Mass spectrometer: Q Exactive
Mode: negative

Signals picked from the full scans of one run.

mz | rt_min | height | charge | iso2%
280.056 | 11.17 | 8.9e4 | - | -
284.978 | 11.17 | 8.1e4 | - | -
117.016 | 11.17 | 7.7e4 | - | -
279.949 | 11.17 | 6.7e4 | - | -
648.010 | 11.19 | 4.4e5 | 1 | 8
423.996 | 11.19 | 8.8e4 | - | -
72.993 | 11.19 | 3.7e5 | - | -
423.259 | 11.19 | 2.9e5 | - | -
282.519 | 11.19 | 2.4e5 | - | -
422.056 | 11.19 | 2.4e5 | - | -
306.052 | 11.19 | 2.1e5 | - | -
402.996 | 11.19 | 2.0e5 | - | -
282.021 | 11.19 | 1.8e5 | - | -
290.008 | 11.19 | 1.8e5 | - | -
138.038 | 11.19 | 1.7e5 | - | -
228.984 | 11.19 | 1.7e5 | - | -
142.999 | 11.19 | 1.2e5 | - | -
244.962 | 11.19 | 1.2e5 | - | -
308.052 | 11.19 | 8.5e4 | - | -
366.998 | 11.19 | 6.3e4 | - | -
289.116 | 11.22 | 1.4e5 | - | -
379.045 | 11.22 | 8.7e4 | - | -
497.138 | 11.22 | 8.6e4 | - | -
403.992 | 11.24 | 3.1e5 | - | -
422.057 | 11.24 | 2.2e5 | - | -
135.045 | 11.24 | 2.2e5 | - | -
568.052 | 11.24 | 1.7e5 | - | -
89.006 | 11.24 | 1.6e5 | - | -
440.999 | 11.24 | 9.5e4 | - | -
422.943 | 11.24 | 8.8e4 | - | -
438.009 | 11.24 | 7.2e4 | - | -
112.988 | 11.27 | 3.9e5 | - | -
135.016 | 11.27 | 2.8e5 | - | -
199.171 | 11.27 | 1.7e5 | - | -
74.001 | 11.27 | 1.6e5 | - | -
516.959 | 11.27 | 1.4e5 | - | -
227.202 | 11.27 | 1.2e5 | - | -
440.988 | 11.27 | 1.0e5 | - | -
308.979 | 11.27 | 9.7e4 | - | -
100.041 | 11.27 | 7.8e4 | - | -
364.042 | 11.29 | 1.1e5 | - | -
378.037 | 11.29 | 3.8e5 | - | -
135.046 | 11.29 | 3.3e5 | - | -
104.035 | 11.29 | 2.4e5 | - | -
319.044 | 11.29 | 1.7e5 | - | -
422.779 | 11.29 | 9.8e4 | - | -
304.983 | 11.29 | 9.6e4 | - | -
422.066 | 11.29 | 7.0e4 | - | -
278.953 | 11.29 | 5.7e4 | - | -
105.509 | 11.29 | 5.5e4 | - | -
176.020 | 11.32 | 3.9e5 | - | -
438.022 | 11.32 | 2.7e5 | - | -
453.070 | 11.32 | 8.9e4 | - | -
536.069 | 11.32 | 7.9e4 | - | -
259.023 | 11.32 | 7.8e4 | - | -
265.471 | 11.32 | 6.7e4 | - | -
474.976 | 11.32 | 4.6e4 | - | -
135.073 | 11.34 | 4.6e5 | - | -
154.999 | 11.34 | 3.2e5 | - | -
422.792 | 11.34 | 3.1e5 | - | -
83.014 | 11.34 | 2.0e5 | - | -
72.993 | 11.34 | 1.8e5 | - | -
73.030 | 11.34 | 1.1e5 | - | -
135.049 | 11.34 | 1.0e5 | - | -
423.104 | 11.34 | 8.5e4 | - | -
256.237 | 11.34 | 8.0e4 | - | -
392.029 | 11.34 | 7.3e4 | - | -
359.074 | 11.34 | 6.1e4 | - | -
289.011 | 11.34 | 4.9e4 | - | -
365.044 | 11.34 | 4.5e4 | - | -
424.014 | 11.36 | 1.7e5 | - | -
348.027 | 11.36 | 4.2e4 | - | -
241.012 | 11.37 | 4.1e5 | - | -
362.042 | 11.37 | 2.1e5 | - | -
742.071 | 11.37 | 1.4e5 | - | -
146.046 | 11.37 | 1.3e5 | - | -
115.040 | 11.37 | 1.1e5 | - | -
116.983 | 11.37 | 9.5e4 | - | -
429.088 | 11.37 | 8.8e4 | - | -
421.043 | 11.37 | 8.6e4 | - | -
254.991 | 11.37 | 8.2e4 | - | -
277.057 | 11.37 | 6.9e4 | - | -
307.032 | 11.37 | 6.5e4 | - | -
347.026 | 11.37 | 6.3e4 | - | -
288.976 | 11.37 | 5.9e4 | - | -
598.104 | 11.37 | 5.9e4 | - | -
423.269 | 11.37 | 5.4e4 | - | -
557.081 | 11.37 | 5.3e4 | - | -
379.068 | 11.37 | 4.9e4 | - | -
423.254 | 11.39 | 2.4e5 | - | -
111.020 | 11.39 | 1.1e5 | - | -
135.010 | 11.39 | 7.5e4 | - | -
422.259 | 11.39 | 6.4e4 | - | -
235.171 | 11.39 | 5.7e4 | - | -
86.025 | 11.39 | 4.8e4 | - | -
244.971 | 11.39 | 4.8e4 | - | -
244.962 | 11.39 | 4.7e4 | - | -
438.995 | 11.41 | 6.5e4 | - | -
175.036 | 11.42 | 5.4e5 | - | -
425.080 | 11.42 | 3.6e5 | 1 | -
452.994 | 11.42 | 1.4e5 | - | -
78.959 | 11.42 | 1.4e5 | - | -
130.087 | 11.42 | 9.1e4 | - | -
145.051 | 11.42 | 7.5e4 | - | -
633.105 | 11.42 | 6.6e4 | - | -
467.046 | 11.42 | 6.2e4 | - | -
306.077 | 11.42 | 6.0e4 | - | -
242.016 | 11.42 | 5.8e4 | - | -
460.004 | 11.42 | 5.7e4 | - | -
655.087 | 11.42 | 5.7e4 | - | -
241.218 | 11.42 | 5.4e4 | - | -
264.974 | 11.42 | 5.3e4 | - | -
445.064 | 11.42 | 5.0e4 | - | -
423.095 | 11.42 | 4.5e4 | - | -
449.034 | 11.43 | 9.5e4 | - | -
422.787 | 11.44 | 1.8e5 | - | -
142.051 | 11.44 | 9.6e4 | - | -
432.092 | 11.44 | 8.6e4 | - | -
465.090 | 11.44 | 8.1e4 | - | -
439.023 | 11.44 | 6.7e4 | - | -
422.968 | 11.44 | 6.5e4 | - | -
385.009 | 11.44 | 4.4e4 | - | -
135.073 | 11.47 | 5.7e5 | - | -
112.988 | 11.47 | 4.3e5 | - | -
422.800 | 11.47 | 1.6e5 | - | -
114.020 | 11.47 | 1.3e5 | - | -
171.103 | 11.47 | 1.1e5 | - | -
233.155 | 11.47 | 6.8e4 | - | -
230.987 | 11.47 | 5.8e4 | - | -
174.041 | 11.47 | 5.8e4 | - | -
534.995 | 11.47 | 5.5e4 | - | -
146.025 | 11.47 | 5.4e4 | - | -
267.036 | 11.47 | 5.2e4 | - | -
400.995 | 11.47 | 4.7e4 | - | -
401.062 | 11.47 | 4.5e4 | - | -
135.074 | 11.49 | 1.3e5 | - | -
115.076 | 11.49 | 1.2e5 | - | -
275.089 | 11.49 | 1.1e5 | - | -
157.087 | 11.49 | 1.1e5 | - | -
135.043 | 11.49 | 9.3e4 | - | -
100.041 | 11.49 | 8.4e4 | - | -
109.041 | 11.49 | 4.4e4 | - | -
423.087 | 11.51 | 5.0e4 | - | -
285.073 | 11.51 | 3.0e5 | 1 | -
341.073 | 11.51 | 1.7e5 | - | -
533.087 | 11.51 | 1.2e5 | 1 | -
143.072 | 11.51 | 1.0e5 | - | -
423.244 | 11.51 | 8.8e4 | - | -
114.056 | 11.51 | 7.2e4 | - | -
422.977 | 11.51 | 6.7e4 | - | -
96.009 | 11.51 | 6.0e4 | - | -
74.001 | 11.51 | 5.5e4 | - | -
301.035 | 11.51 | 4.3e4 | - | -
228.997 | 11.54 | 5.1e5 | - | -
423.259 | 11.54 | 1.4e5 | - | -
689.009 | 11.54 | 7.2e4 | - | -
235.046 | 11.54 | 7.2e4 | - | -
149.046 | 11.54 | 5.8e4 | - | -
344.980 | 11.54 | 4.6e4 | - | -
394.977 | 11.54 | 4.4e4 | - | -
404.006 | 11.56 | 6.9e4 | - | -
184.986 | 11.56 | 3.2e5 | - | -
135.013 | 11.56 | 1.5e5 | - | -
511.106 | 11.56 | 1.0e5 | - | -
207.025 | 11.56 | 9.9e4 | - | -
157.051 | 11.56 | 8.7e4 | - | -
206.031 | 11.56 | 8.4e4 | - | -
137.025 | 11.56 | 7.2e4 | - | -
122.025 | 11.56 | 6.8e4 | - | -
478.975 | 11.56 | 4.5e4 | - | -
414.992 | 11.56 | 4.4e4 | - | -
326.974 | 11.56 | 4.4e4 | - | -
556.980 | 11.56 | 4.2e4 | - | -
352.042 | 11.58 | 1.4e5 | - | -
135.049 | 11.59 | 1.0e5 | - | -
682.999 | 11.59 | 6.3e4 | - | -
403.008 | 11.59 | 5.3e4 | - | -
501.000 | 11.59 | 5.1e4 | - | -
381.011 | 11.59 | 4.9e4 | - | -
117.016 | 11.59 | 4.6e4 | - | -
350.042 | 11.61 | 3.5e5 | - | -
185.010 | 11.61 | 1.4e5 | - | -
154.015 | 11.61 | 8.2e4 | - | -
238.979 | 11.61 | 7.5e4 | - | -
93.035 | 11.61 | 7.2e4 | - | -
445.005 | 11.61 | 5.5e4 | - | -
238.008 | 11.61 | 5.5e4 | - | -
368.978 | 11.61 | 5.5e4 | - | -
334.011 | 11.63 | 2.7e5 | - | -
232.041 | 11.63 | 4.2e4 | - | -
135.025 | 11.64 | 6.0e5 | - | -
76.970 | 11.64 | 1.8e5 | - | -
188.982 | 11.64 | 1.5e5 | - | -
123.902 | 11.64 | 1.2e5 | - | -
84.009 | 11.64 | 1.0e5 | - | -
113.036 | 11.64 | 9.9e4 | - | -
402.012 | 11.64 | 8.1e4 | - | -
206.938 | 11.64 | 5.7e4 | - | -
464.148 | 11.64 | 4.3e4 | - | -
135.072 | 11.66 | 4.1e5 | - | -
239.004 | 11.66 | 1.2e5 | - | -
135.045 | 11.66 | 1.1e5 | - | -
185.112 | 11.66 | 9.8e4 | - | -
102.020 | 11.66 | 7.2e4 | - | -
149.009 | 11.66 | 6.6e4 | - | -
83.025 | 11.66 | 5.2e4 | - | -
99.009 | 11.69 | 5.7e5 | - | -
87.009 | 11.69 | 3.6e5 | - | -
157.012 | 11.69 | 3.2e5 | - | -
459.002 | 11.69 | 2.4e5 | - | -
74.025 | 11.69 | 1.8e5 | - | -
667.026 | 11.69 | 1.7e5 | - | -
310.989 | 11.69 | 1.2e5 | - | -
929.304 | 11.69 | 7.9e4 | - | -
81.046 | 11.69 | 7.7e4 | - | -
119.035 | 11.69 | 6.4e4 | - | -
263.022 | 11.69 | 6.1e4 | - | -
345.059 | 11.69 | 6.1e4 | - | -
207.095 | 11.69 | 5.7e4 | - | -
301.035 | 11.69 | 4.7e4 | - | -
180.990 | 11.69 | 4.7e4 | - | -
277.057 | 11.69 | 4.7e4 | - | -
141.019 | 11.69 | 4.6e4 | - | -
213.187 | 11.69 | 4.4e4 | - | -
675.013 | 11.69 | 4.3e4 | - | -
293.049 | 11.71 | 1.6e5 | - | -
244.971 | 11.71 | 4.8e4 | - | -
135.036 | 11.72 | 5.4e5 | - | -
135.037 | 11.72 | 1.6e5 | - | -
263.976 | 11.72 | 5.8e4 | - | -
365.021 | 11.72 | 5.7e4 | 1 | -
171.067 | 11.72 | 5.6e4 | - | -
239.060 | 11.72 | 4.3e4 | - | -
371.540 | 11.74 | 1.1e5 | 2 | -
394.033 | 11.74 | 5.1e4 | - | -
335.043 | 11.74 | 4.1e5 | 1 | -
134.989 | 11.74 | 3.5e5 | - | -
135.072 | 11.74 | 2.9e5 | - | -
395.029 | 11.74 | 2.6e5 | - | -
744.088 | 11.74 | 2.0e5 | 1 | -
365.035 | 11.74 | 2.0e5 | 1 | -
334.047 | 11.74 | 1.2e5 | - | -
135.048 | 11.74 | 8.1e4 | - | -
568.072 | 11.74 | 6.6e4 | - | -
101.005 | 11.74 | 5.1e4 | - | -
143.035 | 11.74 | 5.1e4 | - | -
340.063 | 11.74 | 4.8e4 | - | -
158.083 | 11.74 | 4.4e4 | - | -
422.977 | 11.74 | 4.3e4 | - | -
135.025 | 11.77 | 4.6e5 | - | -
318.047 | 11.77 | 9.5e4 | - | -
535.085 | 11.77 | 8.5e4 | 2 | -
291.088 | 11.77 | 6.6e4 | - | -
135.075 | 11.77 | 6.2e4 | - | -
336.058 | 11.77 | 6.0e4 | - | -
424.056 | 11.77 | 4.6e4 | - | -
101.036 | 11.77 | 4.5e4 | - | -
391.033 | 11.79 | 5.3e5 | 1 | 4
390.037 | 11.79 | 1.4e5 | - | -
643.120 | 11.79 | 5.0e4 | - | -
131.035 | 11.79 | 1.6e5 | - | -
128.036 | 11.82 | 5.3e5 | - | -
135.026 | 11.82 | 3.2e5 | - | -
168.982 | 11.82 | 2.3e5 | - | -
143.108 | 11.82 | 1.5e5 | - | -
483.044 | 11.82 | 1.0e5 | 1 | -
145.051 | 11.82 | 7.9e4 | - | -
417.055 | 11.82 | 7.5e4 | - | -
348.058 | 11.82 | 5.2e4 | - | -
116.072 | 11.82 | 5.1e4 | - | -
130.015 | 11.82 | 4.3e4 | - | -
76.970 | 11.84 | 1.8e5 | - | -
424.042 | 11.86 | 3.4e5 | - | -
440.999 | 11.86 | 7.5e4 | - | -
171.139 | 11.87 | 1.2e5 | - | -
439.035 | 11.87 | 8.0e4 | - | -
404.029 | 11.87 | 7.9e4 | - | -
78.959 | 11.87 | 7.6e4 | - | -
374.998 | 11.87 | 6.9e4 | - | -
211.035 | 11.87 | 6.1e4 | - | -
129.092 | 11.87 | 5.6e4 | - | -
388.967 | 11.87 | 4.6e4 | - | -
137.941 | 11.87 | 4.5e4 | - | -
123.057 | 11.87 | 4.2e4 | - | -
841.157 | 11.89 | 2.3e5 | 1 | 13
427.055 | 11.89 | 1.1e5 | - | -
205.036 | 11.89 | 1.1e5 | - | -
116.035 | 11.89 | 8.8e4 | - | -
126.020 | 11.89 | 8.7e4 | - | -
321.047 | 11.89 | 5.0e4 | - | -
267.036 | 11.92 | 5.4e5 | 1 | 3
312.008 | 11.92 | 2.7e5 | - | -
100.988 | 11.92 | 1.6e5 | - | -
393.049 | 11.92 | 1.4e5 | 1 | -
337.042 | 11.92 | 1.3e5 | - | -
279.036 | 11.92 | 8.5e4 | - | -
819.172 | 11.92 | 7.7e4 | 1 | -
353.054 | 11.92 | 7.1e4 | - | -
88.985 | 11.92 | 6.6e4 | - | -
304.997 | 11.94 | 5.0e5 | 1 | -
338.967 | 11.94 | 3.0e5 | 1 | -
667.067 | 11.94 | 2.3e5 | - | -
618.159 | 11.94 | 2.2e5 | - | -
304.000 | 11.94 | 1.3e5 | - | -
306.570 | 11.94 | 1.2e5 | - | -
188.020 | 11.94 | 1.0e5 | - | -
619.152 | 11.94 | 9.4e4 | 1 | -
306.016 | 11.94 | 8.3e4 | - | -
709.121 | 11.94 | 7.9e4 | - | -
89.010 | 11.94 | 7.6e4 | - | -
616.153 | 11.94 | 7.3e4 | - | -
426.023 | 11.94 | 6.6e4 | - | -
333.029 | 11.94 | 6.4e4 | - | -
416.944 | 11.94 | 6.2e4 | - | -
144.031 | 11.94 | 5.8e4 | - | -
175.017 | 11.94 | 5.3e4 | - | -
278.016 | 11.94 | 4.4e4 | - | -
87.009 | 11.97 | 4.2e5 | - | -
308.073 | 11.97 | 2.6e5 | 2 | -
669.063 | 11.97 | 1.4e5 | - | -
233.011 | 11.97 | 1.2e5 | - | -
166.975 | 11.97 | 1.1e5 | - | -
591.068 | 11.97 | 8.2e4 | 1 | -
306.067 | 11.99 | 2.1e5 | - | -
611.190 | 11.99 | 7.0e4 | - | -
340.983 | 11.99 | 6.0e4 | - | -
452.084 | 11.99 | 5.8e4 | - | -
633.131 | 11.99 | 4.1e5 | 1 | -
322.972 | 11.99 | 9.0e4 | - | -
588.077 | 11.99 | 8.5e4 | - | -
78.959 | 11.99 | 8.1e4 | - | -
668.070 | 11.99 | 7.6e4 | - | -
380.053 | 11.99 | 6.8e4 | - | -
128.968 | 11.99 | 5.5e4 | - | -
306.077 | 11.99 | 4.8e4 | - | -
235.027 | 11.99 | 4.6e4 | - | -
318.993 | 11.99 | 4.3e4 | - | -
148.955 | 12.02 | 4.2e5 | - | -
209.976 | 12.02 | 2.0e5 | - | -
201.052 | 12.02 | 1.5e5 | - | -
88.966 | 12.02 | 1.1e5 | - | -
110.970 | 12.02 | 1.0e5 | - | -
132.995 | 12.02 | 8.9e4 | - | -
138.988 | 12.02 | 5.6e4 | - | -
288.950 | 12.04 | 5.2e5 | - | -
349.042 | 12.04 | 2.9e5 | - | -
270.939 | 12.04 | 2.2e5 | - | -
610.117 | 12.04 | 9.3e4 | - | -
276.073 | 12.04 | 6.8e4 | - | -
278.999 | 12.04 | 4.3e4 | - | -
265.020 | 12.05 | 4.6e5 | - | -
298.918 | 12.05 | 3.6e5 | - | -
307.012 | 12.05 | 3.3e5 | 1 | -
381.049 | 12.05 | 2.3e5 | - | -
273.006 | 12.05 | 1.5e5 | - | -
287.954 | 12.05 | 1.4e5 | - | -
269.015 | 12.05 | 1.3e5 | - | -
89.010 | 12.05 | 1.2e5 | - | -
221.939 | 12.05 | 1.1e5 | - | -
258.062 | 12.05 | 9.5e4 | - | -
359.074 | 12.05 | 8.8e4 | 1 | -
290.947 | 12.05 | 7.5e4 | - | -
289.949 | 12.05 | 6.8e4 | - | -
146.025 | 12.05 | 6.0e4 | - | -
302.053 | 12.05 | 5.4e4 | - | -
211.972 | 12.05 | 4.5e4 | - | -
335.063 | 12.05 | 4.5e4 | - | -
204.980 | 12.05 | 4.2e4 | - | -
554.126 | 12.07 | 7.9e4 | 1 | -
269.943 | 12.07 | 7.0e4 | - | -
558.539 | 12.07 | 6.0e4 | 2 | -
348.917 | 12.07 | 5.8e4 | - | -
376.895 | 12.07 | 4.4e4 | - | -
75.009 | 12.07 | 3.2e5 | - | -
200.966 | 12.07 | 1.1e5 | - | -
86.025 | 12.07 | 6.2e4 | - | -
281.016 | 12.10 | 2.0e5 | - | -
275.018 | 12.10 | 1.1e5 | - | -
88.966 | 12.10 | 8.6e4 | - | -
366.928 | 12.10 | 8.2e4 | - | -
186.965 | 12.10 | 5.3e4 | - | -
389.986 | 12.10 | 4.9e4 | - | -
204.015 | 12.10 | 4.7e4 | - | -
296.027 | 12.10 | 4.4e4 | - | -
595.925 | 12.12 | 1.3e5 | 1 | 21
252.461 | 12.12 | 4.5e5 | - | -
219.176 | 12.12 | 2.3e5 | 1 | -
261.073 | 12.12 | 1.4e5 | - | -
247.058 | 12.12 | 1.0e5 | - | -
594.927 | 12.12 | 6.5e4 | - | -
158.010 | 12.12 | 5.7e4 | - | -
251.005 | 12.12 | 4.8e4 | - | -
266.024 | 12.12 | 4.7e4 | - | -
408.023 | 12.14 | 6.2e4 | - | -
272.089 | 12.15 | 6.0e4 | - | -
426.070 | 12.15 | 5.6e4 | - | -
154.015 | 12.15 | 5.1e4 | - | -
504.930 | 12.17 | 4.0e5 | - | -
403.993 | 12.17 | 3.3e5 | 1 | -
204.999 | 12.17 | 2.9e5 | - | -
